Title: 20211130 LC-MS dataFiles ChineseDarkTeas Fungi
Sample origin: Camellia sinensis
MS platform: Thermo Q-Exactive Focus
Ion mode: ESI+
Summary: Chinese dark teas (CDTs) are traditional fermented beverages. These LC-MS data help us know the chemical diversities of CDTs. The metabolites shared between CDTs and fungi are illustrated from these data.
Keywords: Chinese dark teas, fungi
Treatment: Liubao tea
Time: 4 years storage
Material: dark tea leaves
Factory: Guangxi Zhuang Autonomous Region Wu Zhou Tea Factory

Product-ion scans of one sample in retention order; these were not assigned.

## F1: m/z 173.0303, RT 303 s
78.997 41
99.003 196
104.009 73
122.019 627
132.004 215
150.014 999
161.092 40

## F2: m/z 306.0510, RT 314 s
51.929 22
53.044 30
56.965 162
58.068 26
84.960 309
119.105 33
140.003 34
158.012 29
219.020 40
237.030 192
255.040 424
265.025 337
273.050 254
283.036 999
301.045 69

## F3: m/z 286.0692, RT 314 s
67.055 52
68.886 50
202.037 62
245.044 56
261.057 346
263.054 999
286.070 129

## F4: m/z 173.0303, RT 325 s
80.993 54
97.008 68
99.004 254
100.112 30
104.009 57
122.020 754
126.998 29
132.004 239
149.980 28
150.015 999

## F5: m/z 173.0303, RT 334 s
78.997 30
80.993 38
97.008 65
99.003 290
100.112 31
104.009 51
122.019 752
126.998 33
132.004 203
149.981 22
150.014 999

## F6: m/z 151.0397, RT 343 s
54.964 53
56.965 317
63.950 74
68.952 137
68.982 320
70.945 61
82.014 343
86.993 450
100.025 735
105.003 298
110.009 76
118.035 65
119.018 75
128.020 701
137.029 999
146.032 84
147.086 74

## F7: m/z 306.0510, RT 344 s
65.928 55
81.003 60
84.960 266
152.013 81
164.014 102
167.803 74
180.009 70
182.024 296
198.924 62
237.029 123
255.040 420
265.025 999
283.034 619

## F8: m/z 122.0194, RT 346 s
56.965 160
60.987 27
70.013 58
74.976 7
78.997 78
79.018 221
80.993 13
88.023 116
97.008 348
99.004 125
104.009 32
122.019 999

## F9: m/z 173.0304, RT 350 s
80.993 44
97.008 73
99.003 286
100.112 29
104.009 60
122.020 739
125.962 29
126.998 31
132.004 190
150.014 999

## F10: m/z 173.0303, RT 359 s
78.997 21
80.993 57
97.008 90
99.004 325
104.009 65
122.019 833
132.004 269
150.014 999

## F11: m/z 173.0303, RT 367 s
80.993 48
97.008 64
99.004 298
100.112 35
104.008 51
122.019 807
126.998 40
132.004 183
150.014 999
173.030 31

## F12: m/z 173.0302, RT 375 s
78.997 25
80.993 47
97.008 70
99.003 316
104.009 63
122.019 795
128.144 27
132.004 216
150.014 999
173.030 28
